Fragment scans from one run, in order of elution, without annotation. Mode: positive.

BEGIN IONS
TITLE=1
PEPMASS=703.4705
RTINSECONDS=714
663.453 100
495.265 92
551.328 57
607.391 32
439.207 21
701.402 18
383.138 15
226.950 14
158.965 11
362.923 11
END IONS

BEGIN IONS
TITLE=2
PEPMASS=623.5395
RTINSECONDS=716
620.496 100
621.424 80
621.500 70
420.889 51
352.895 48
226.951 41
422.883 39
153.173 37
127.074 37
256.095 37
END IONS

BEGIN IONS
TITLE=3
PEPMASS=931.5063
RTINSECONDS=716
863.487 100
861.469 59
862.473 46
864.494 32
927.603 30
928.593 24
271.079 23
929.456 20
929.609 16
865.482 15
END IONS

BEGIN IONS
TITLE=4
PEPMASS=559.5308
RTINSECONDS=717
226.953 100
362.928 100
557.419 62
420.886 54
557.495 50
524.864 42
557.454 41
556.468 40
123.117 37
159.121 37
END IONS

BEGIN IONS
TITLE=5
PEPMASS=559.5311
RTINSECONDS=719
526.320 100
292.168 95
477.223 95
557.496 95
524.864 86
541.347 86
387.106 81
227.948 77
465.849 77
510.361 77
END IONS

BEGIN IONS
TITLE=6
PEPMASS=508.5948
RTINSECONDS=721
506.560 100
505.324 66
360.290 60
371.152 49
506.325 49
454.195 47
295.856 45
306.884 44
421.225 43
447.072 43
END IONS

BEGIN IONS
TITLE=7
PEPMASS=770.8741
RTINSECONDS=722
498.903 100
430.913 72
226.950 68
362.929 68
566.892 43
634.872 38
767.591 35
431.913 35
702.861 30
108.080 28
END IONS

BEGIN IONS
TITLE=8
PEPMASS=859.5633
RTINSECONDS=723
583.249 100
605.234 80
857.200 33
607.255 24
608.264 22
430.906 21
232.006 20
329.020 20
323.199 20
448.255 18
END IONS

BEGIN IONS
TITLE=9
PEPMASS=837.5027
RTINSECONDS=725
583.252 100
581.238 85
226.951 50
615.486 41
566.888 33
362.924 30
294.935 26
430.911 25
582.237 23
329.026 23
END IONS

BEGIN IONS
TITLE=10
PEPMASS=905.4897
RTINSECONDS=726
837.476 100
839.488 63
226.950 62
838.472 25
362.928 23
841.502 22
583.260 22
903.573 21
840.497 21
901.571 20
END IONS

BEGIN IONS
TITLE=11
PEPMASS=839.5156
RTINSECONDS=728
837.474 100
583.251 46
584.252 19
581.239 18
226.951 16
615.489 9
616.495 8
227.960 7
566.889 7
270.987 6
END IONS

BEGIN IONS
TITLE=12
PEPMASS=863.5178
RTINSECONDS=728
607.249 100
861.483 73
860.542 57
583.250 54
859.527 51
584.255 48
639.499 44
226.950 31
609.277 29
353.268 28
END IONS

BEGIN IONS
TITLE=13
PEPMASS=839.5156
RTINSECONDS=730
837.478 100
583.249 72
584.254 25
226.953 20
581.235 18
270.990 12
566.890 11
837.557 11
837.623 9
702.846 9
END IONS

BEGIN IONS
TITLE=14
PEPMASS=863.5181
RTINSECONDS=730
583.254 100
860.545 91
859.528 90
861.470 71
859.579 64
607.258 57
270.985 53
861.543 51
353.263 45
271.985 43
END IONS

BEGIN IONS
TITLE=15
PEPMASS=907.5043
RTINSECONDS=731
839.491 100
837.474 78
838.477 49
840.493 44
583.251 41
226.950 28
905.466 26
843.503 21
841.500 20
581.231 15
END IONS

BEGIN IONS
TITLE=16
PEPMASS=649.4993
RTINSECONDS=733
468.357 100
204.111 94
469.360 35
647.570 20
382.204 17
147.038 16
647.441 16
186.062 15
470.367 15
271.128 14
END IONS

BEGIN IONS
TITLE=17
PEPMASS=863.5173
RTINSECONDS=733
607.256 100
860.534 92
583.254 81
859.534 59
861.601 44
608.255 38
270.980 29
517.314 27
609.265 27
220.959 25
END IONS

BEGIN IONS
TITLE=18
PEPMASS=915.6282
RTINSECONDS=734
659.361 100
660.368 42
551.266 37
661.381 28
226.951 23
494.566 18
831.571 17
553.277 17
753.547 16
552.267 16
END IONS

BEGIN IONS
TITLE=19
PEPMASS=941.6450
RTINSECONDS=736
659.359 100
685.372 81
939.594 33
315.225 30
573.242 27
779.568 26
686.385 25
315.101 24
497.310 24
630.245 24
END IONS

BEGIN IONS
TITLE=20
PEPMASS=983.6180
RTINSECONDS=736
915.601 100
916.604 88
917.599 22
659.356 18
915.698 10
918.596 9
461.119 9
939.556 7
983.608 6
660.363 5
END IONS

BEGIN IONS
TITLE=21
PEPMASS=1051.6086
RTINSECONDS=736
915.599 100
916.602 58
917.599 25
659.353 15
1005.568 9
921.698 7
461.118 7
494.555 7
941.598 7
421.231 6
END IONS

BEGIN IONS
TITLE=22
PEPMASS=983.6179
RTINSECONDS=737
915.601 100
916.606 59
917.605 18
659.360 11
918.614 9
915.488 4
661.376 4
915.719 4
660.371 3
347.093 3
END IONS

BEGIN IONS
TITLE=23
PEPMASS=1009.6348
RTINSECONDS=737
941.615 100
942.616 56
943.625 20
659.360 8
1005.664 8
649.498 5
259.082 5
548.399 5
945.625 5
221.156 5
END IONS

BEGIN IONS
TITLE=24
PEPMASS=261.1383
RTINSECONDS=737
259.162 100
259.232 77
225.861 76
259.267 71
220.060 58
229.105 58
END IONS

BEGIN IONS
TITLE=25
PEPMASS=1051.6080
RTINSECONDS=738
915.602 100
916.604 64
917.609 24
659.362 10
699.355 10
918.599 10
1048.601 7
942.612 6
681.383 6
312.161 6
END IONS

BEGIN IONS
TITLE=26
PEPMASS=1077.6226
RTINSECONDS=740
941.618 100
942.622 75
944.607 18
943.620 16
725.375 9
595.495 8
685.385 8
362.944 8
651.249 8
659.378 8
END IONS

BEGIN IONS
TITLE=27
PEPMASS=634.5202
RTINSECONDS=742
631.482 100
631.423 79
632.493 79
262.173 45
348.248 42
430.915 42
362.927 37
569.302 32
482.537 29
599.368 29
END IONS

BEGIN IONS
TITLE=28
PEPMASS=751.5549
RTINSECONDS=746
495.290 100
748.852 82
749.491 79
747.852 76
497.304 63
284.866 59
737.143 47
683.415 46
239.238 45
736.268 45
END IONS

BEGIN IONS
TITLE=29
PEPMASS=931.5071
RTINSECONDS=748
863.493 100
865.502 40
864.502 27
866.519 22
226.950 14
583.258 11
609.245 11
443.207 10
148.922 8
362.932 8
END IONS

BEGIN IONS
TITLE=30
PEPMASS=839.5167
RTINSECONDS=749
837.479 100
583.255 83
702.864 45
226.951 44
566.891 34
615.499 33
362.923 26
634.886 24
430.917 23
585.259 23
END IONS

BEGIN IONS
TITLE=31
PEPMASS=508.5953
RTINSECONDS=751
508.595 100
506.583 13
437.248 10
433.112 7
270.328 6
211.102 6
371.176 6
286.317 6
158.969 5
381.207 5
END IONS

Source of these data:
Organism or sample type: Cyanobacteria
MS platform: maXis
Preparation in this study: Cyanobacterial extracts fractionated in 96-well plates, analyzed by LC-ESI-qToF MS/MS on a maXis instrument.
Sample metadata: method: LC-ESI-qToF MS/MS, maXis
Data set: Cyanobacteria
